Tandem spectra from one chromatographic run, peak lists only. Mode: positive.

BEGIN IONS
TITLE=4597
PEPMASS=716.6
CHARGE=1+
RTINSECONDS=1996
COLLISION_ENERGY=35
534.5 116
535.4 126
536.4 25
552.1 39
553.2 38
696.4 532
697.5 999
698.6 166
END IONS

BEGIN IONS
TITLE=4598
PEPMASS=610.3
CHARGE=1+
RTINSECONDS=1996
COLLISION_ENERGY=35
195.2 177
365.3 155
368.3 152
396.6 131
397.3 955
398.4 245
436.3 108
448.3 999
449.3 283
577.4 285
END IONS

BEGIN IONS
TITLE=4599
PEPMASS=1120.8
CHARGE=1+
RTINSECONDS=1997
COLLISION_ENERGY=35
665.4 326
666.3 513
860.5 93
892.6 154
893.4 176
1043.6 111
1044.5 507
1084.8 220
1101.5 128
1102.6 999
END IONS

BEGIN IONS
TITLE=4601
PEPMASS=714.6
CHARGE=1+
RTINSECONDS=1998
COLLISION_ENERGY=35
516.5 24
534.4 160
552.1 20
696.4 999
END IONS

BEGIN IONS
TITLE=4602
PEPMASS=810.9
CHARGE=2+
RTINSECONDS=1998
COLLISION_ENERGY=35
666.6 100
680.1 515
722.6 185
736.6 999
737.6 193
787.9 102
788.6 101
1164.6 177
1165.7 119
1221.6 104
END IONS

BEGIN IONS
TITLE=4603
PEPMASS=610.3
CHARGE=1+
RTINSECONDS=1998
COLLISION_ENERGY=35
195.2 171
365.3 140
368.2 122
397.3 999
398.3 212
436.2 123
448.3 902
449.3 228
577.4 210
578.4 69
END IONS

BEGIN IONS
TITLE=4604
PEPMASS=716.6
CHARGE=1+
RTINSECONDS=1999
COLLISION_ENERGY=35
534.4 104
535.4 147
536.4 20
552.0 30
553.0 36
696.4 567
697.4 999
698.4 193
END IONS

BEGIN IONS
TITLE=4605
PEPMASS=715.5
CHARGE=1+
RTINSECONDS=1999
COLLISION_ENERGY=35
534.4 162
535.4 43
552.0 42
696.4 999
697.4 325
END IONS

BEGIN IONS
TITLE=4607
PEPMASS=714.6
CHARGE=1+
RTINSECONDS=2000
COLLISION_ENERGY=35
516.5 20
534.5 156
552.2 26
696.4 999
END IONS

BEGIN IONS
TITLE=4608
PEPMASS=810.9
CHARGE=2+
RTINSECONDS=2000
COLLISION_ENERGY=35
665.9 114
666.6 116
680.1 589
681.1 125
722.6 149
736.6 999
737.6 113
788.2 145
1164.5 178
1165.6 130
END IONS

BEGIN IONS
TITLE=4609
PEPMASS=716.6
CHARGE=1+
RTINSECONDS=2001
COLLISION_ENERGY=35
534.4 115
535.4 134
536.4 22
552.1 47
553.1 32
696.4 714
697.4 999
698.5 169
END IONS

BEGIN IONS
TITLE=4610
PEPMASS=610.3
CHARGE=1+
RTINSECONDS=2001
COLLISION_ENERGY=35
195.1 147
236.2 91
365.3 113
397.3 999
398.3 264
436.3 128
448.3 993
449.3 232
577.4 240
578.3 87
END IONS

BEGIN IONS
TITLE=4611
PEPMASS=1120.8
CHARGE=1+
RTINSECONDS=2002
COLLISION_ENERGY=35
626.6 79
665.2 324
666.2 570
892.4 152
893.4 152
1044.6 413
1084.6 277
1101.5 242
1102.6 999
1103.7 124
END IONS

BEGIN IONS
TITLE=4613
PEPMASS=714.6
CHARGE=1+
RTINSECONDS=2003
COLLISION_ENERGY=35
516.5 24
534.4 147
552.1 23
696.4 999
END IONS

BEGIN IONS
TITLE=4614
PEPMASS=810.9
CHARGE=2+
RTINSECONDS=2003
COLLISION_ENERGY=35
666.1 205
680.1 543
681.1 121
723.1 94
736.6 999
737.6 197
788.1 165
1065.6 81
1164.6 194
1165.7 144
END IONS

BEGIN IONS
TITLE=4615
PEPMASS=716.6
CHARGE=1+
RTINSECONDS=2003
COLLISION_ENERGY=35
534.4 147
535.4 112
536.4 20
552.0 35
553.1 34
696.4 638
697.5 999
698.4 143
END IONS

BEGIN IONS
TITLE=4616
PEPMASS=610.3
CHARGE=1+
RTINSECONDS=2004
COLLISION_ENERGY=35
195.2 170
236.2 88
365.2 126
368.2 104
397.3 999
398.3 219
436.2 139
448.3 892
449.3 206
577.4 251
END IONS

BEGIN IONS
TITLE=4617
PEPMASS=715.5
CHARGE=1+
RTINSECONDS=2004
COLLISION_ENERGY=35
534.4 172
535.6 38
552.2 28
696.4 999
697.4 294
END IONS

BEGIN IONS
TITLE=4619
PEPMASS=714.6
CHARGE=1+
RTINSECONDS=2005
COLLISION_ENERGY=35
516.6 30
534.4 159
696.4 999
END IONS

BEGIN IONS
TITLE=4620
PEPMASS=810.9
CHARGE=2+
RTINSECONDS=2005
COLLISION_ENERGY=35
666.2 308
679.9 606
680.6 603
722.7 251
736.4 999
737.1 979
788.2 260
1065.6 157
1164.7 385
1165.6 218
END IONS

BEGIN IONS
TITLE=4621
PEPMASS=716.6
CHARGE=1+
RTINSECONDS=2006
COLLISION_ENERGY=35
534.5 113
535.4 138
536.5 22
552.0 40
553.1 49
696.4 627
697.4 999
698.4 174
END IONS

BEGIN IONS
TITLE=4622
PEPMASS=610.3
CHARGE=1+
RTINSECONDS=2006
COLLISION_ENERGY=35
195.2 172
236.2 102
365.4 135
397.3 999
398.3 234
436.2 134
448.3 966
449.3 231
577.4 233
578.4 111
END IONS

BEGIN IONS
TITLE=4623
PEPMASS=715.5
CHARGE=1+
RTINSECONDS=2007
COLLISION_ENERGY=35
534.4 158
535.4 47
552.1 44
696.4 999
697.4 319
END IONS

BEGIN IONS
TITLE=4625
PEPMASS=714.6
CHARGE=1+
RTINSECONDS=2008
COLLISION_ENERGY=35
516.5 24
534.4 169
552.3 21
696.4 999
END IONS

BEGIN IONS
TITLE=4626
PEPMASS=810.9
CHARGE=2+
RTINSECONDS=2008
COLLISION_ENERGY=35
666.1 353
680.1 963
681.1 220
722.6 262
736.4 930
737.1 999
788.1 332
1164.6 348
1165.6 158
1221.7 135
END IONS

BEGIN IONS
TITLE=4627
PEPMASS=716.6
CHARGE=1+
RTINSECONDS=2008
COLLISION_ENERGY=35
534.4 86
535.4 132
536.5 24
552.3 27
553.2 26
696.4 474
697.4 999
698.5 206
END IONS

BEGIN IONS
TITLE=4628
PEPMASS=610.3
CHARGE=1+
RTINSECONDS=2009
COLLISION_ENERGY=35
195.2 161
236.2 120
365.3 132
368.2 109
397.2 923
398.3 251
436.3 113
448.3 999
449.4 254
577.3 259
END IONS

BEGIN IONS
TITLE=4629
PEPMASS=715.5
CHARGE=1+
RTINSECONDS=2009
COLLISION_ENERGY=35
534.4 164
535.4 44
552.1 40
696.4 999
697.5 292
END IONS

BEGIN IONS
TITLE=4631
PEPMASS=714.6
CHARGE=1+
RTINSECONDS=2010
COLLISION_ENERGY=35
516.5 31
534.4 162
552.2 25
696.4 999
END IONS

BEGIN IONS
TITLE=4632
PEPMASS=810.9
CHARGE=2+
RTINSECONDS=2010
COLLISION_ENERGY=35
665.9 174
666.6 200
680.1 999
681.1 167
722.7 254
736.4 857
737.1 879
788.2 196
1164.6 296
1165.6 194
END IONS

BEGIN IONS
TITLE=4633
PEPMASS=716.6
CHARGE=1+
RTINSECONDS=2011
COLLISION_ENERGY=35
534.4 127
535.4 153
536.4 24
552.1 44
553.1 42
696.5 705
697.5 999
698.4 217
END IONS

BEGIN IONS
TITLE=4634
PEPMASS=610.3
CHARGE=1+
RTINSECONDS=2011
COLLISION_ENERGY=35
195.1 169
365.3 149
368.3 88
396.7 122
397.3 885
398.4 255
436.2 105
448.3 999
449.2 233
577.4 225
END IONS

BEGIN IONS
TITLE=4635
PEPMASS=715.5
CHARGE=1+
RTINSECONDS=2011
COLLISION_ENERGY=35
534.5 168
535.5 50
552.1 37
696.4 999
697.5 310
END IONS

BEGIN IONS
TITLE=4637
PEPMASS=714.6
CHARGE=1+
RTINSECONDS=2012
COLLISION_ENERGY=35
516.6 23
534.4 159
552.0 26
696.4 999
END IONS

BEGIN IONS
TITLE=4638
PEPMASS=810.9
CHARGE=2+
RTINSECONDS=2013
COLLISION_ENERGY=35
666.2 328
680.1 999
681.1 138
722.7 227
736.4 866
737.1 928
788.2 226
1164.6 262
1165.6 150
1221.7 171
END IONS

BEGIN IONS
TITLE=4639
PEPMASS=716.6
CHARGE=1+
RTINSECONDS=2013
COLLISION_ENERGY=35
534.4 129
535.4 137
536.5 25
552.2 37
553.2 29
696.4 585
697.5 999
698.4 177
END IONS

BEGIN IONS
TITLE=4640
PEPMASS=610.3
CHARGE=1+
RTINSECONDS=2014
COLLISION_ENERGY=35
195.2 150
236.2 93
365.2 152
368.3 104
397.3 927
398.3 270
436.2 127
448.3 999
449.3 257
577.3 240
END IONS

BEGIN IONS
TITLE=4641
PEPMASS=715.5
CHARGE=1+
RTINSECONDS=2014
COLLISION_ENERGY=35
534.5 162
535.5 44
552.1 34
696.4 999
697.5 258
END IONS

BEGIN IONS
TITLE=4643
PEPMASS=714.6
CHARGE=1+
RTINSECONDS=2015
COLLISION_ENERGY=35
516.6 31
534.4 157
552.1 26
696.4 999
END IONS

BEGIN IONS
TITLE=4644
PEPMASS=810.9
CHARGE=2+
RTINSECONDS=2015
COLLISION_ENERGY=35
666.2 159
679.8 318
680.6 353
722.7 183
736.7 999
737.7 149
788.2 139
1164.6 172
1165.6 87
1221.7 101
END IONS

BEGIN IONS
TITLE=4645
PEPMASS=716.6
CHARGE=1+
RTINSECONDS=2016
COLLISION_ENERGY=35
534.4 117
535.4 167
552.0 25
553.3 26
696.5 571
697.4 999
698.4 190
END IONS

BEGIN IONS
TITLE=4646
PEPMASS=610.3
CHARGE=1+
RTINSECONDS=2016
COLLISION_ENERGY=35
195.1 154
236.2 100
365.4 99
368.2 118
397.3 999
398.3 259
436.2 135
448.3 924
449.3 237
577.4 244
END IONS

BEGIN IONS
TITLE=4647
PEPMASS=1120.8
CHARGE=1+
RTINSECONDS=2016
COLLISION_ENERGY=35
485.4 45
648.6 115
665.3 568
666.5 431
667.5 45
893.4 148
1044.5 356
1084.8 352
1101.5 281
1102.6 999
END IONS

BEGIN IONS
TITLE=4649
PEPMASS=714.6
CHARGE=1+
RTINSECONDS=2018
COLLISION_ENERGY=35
516.6 22
534.4 160
551.9 24
696.4 999
END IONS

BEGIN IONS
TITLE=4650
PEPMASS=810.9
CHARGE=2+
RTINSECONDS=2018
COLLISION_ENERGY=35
666.2 178
680.1 599
681.1 94
722.6 137
736.6 999
737.6 153
788.1 129
1065.6 90
1164.7 164
1165.6 124
END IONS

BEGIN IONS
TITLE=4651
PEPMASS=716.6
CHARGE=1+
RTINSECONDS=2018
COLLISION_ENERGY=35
534.4 125
535.5 158
552.1 56
553.2 46
696.4 719
697.4 999
698.4 173
END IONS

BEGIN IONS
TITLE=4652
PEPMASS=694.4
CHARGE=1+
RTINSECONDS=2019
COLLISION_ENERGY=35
229.2 25
243.2 83
261.4 82
335.3 220
353.3 747
497.3 999
514.0 39
514.9 333
659.1 453
676.9 27
END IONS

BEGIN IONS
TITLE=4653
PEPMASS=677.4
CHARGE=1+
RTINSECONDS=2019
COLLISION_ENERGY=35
243.4 126
261.2 276
289.2 77
335.5 338
353.3 682
461.4 51
479.3 70
497.4 999
514.4 94
659.2 559
END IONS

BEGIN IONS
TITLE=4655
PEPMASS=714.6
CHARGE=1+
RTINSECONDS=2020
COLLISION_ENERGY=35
516.6 31
534.4 163
696.4 999
END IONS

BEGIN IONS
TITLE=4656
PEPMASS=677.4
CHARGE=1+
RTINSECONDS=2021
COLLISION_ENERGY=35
243.4 97
261.3 253
279.5 50
335.4 151
353.4 699
497.4 999
514.7 52
627.2 51
658.7 52
659.4 341
END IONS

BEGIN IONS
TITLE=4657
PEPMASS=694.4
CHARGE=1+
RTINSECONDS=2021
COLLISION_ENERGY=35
243.3 93
261.2 116
335.4 217
353.3 789
443.5 28
479.4 29
497.3 999
513.9 82
514.9 301
659.2 428
END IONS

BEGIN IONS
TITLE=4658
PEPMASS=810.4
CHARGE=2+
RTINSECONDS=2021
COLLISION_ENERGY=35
665.9 98
666.6 90
680.1 616
681.1 137
722.7 157
736.7 999
737.5 176
788.0 137
1164.6 182
1165.6 105
END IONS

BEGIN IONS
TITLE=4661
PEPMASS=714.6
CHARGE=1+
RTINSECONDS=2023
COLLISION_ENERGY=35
516.5 26
534.4 153
552.3 20
696.4 999
END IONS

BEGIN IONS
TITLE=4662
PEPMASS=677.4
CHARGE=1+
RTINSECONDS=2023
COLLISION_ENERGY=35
243.2 150
261.3 340
335.3 312
353.3 911
419.4 38
461.3 106
497.3 999
514.5 55
515.1 60
659.4 379
END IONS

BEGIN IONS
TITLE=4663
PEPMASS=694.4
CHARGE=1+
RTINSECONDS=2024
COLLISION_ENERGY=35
243.4 66
261.3 115
335.4 222
353.4 743
479.4 31
497.3 999
513.8 25
514.8 313
659.2 422
END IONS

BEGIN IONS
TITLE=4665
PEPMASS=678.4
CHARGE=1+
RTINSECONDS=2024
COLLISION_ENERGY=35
243.3 121
261.4 166
335.4 217
353.3 822
461.4 49
497.3 999
498.2 57
514.8 88
515.4 60
659.1 472
END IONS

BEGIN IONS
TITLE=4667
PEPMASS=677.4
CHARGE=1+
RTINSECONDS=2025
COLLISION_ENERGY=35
243.3 143
261.3 251
335.3 387
353.3 999
443.4 47
461.3 58
479.4 50
497.3 929
514.6 61
659.2 554
END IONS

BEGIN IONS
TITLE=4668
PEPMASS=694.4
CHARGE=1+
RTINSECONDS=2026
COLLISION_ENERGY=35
243.4 96
261.3 141
335.3 203
353.3 760
461.5 21
479.3 41
497.3 999
513.9 74
514.8 277
659.3 405
END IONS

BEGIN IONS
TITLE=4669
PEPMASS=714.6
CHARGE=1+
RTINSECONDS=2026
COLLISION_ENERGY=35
516.5 31
534.4 163
552.2 22
696.4 999
END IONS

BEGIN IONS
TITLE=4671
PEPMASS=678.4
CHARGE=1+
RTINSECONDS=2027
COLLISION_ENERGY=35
243.3 118
261.3 213
335.4 230
353.4 998
497.3 999
498.3 128
514.6 115
515.4 87
658.6 80
659.2 472
END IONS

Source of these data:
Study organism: Solanum melongena
Acquired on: LTQ-FT (Thermo Fisher Scientific)
Run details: organism: Solanum melongena; tissue: peel of fruit; cultivar: Senryounigou
Project: Comparison of metabolites among eggplant fruit tissues
Repository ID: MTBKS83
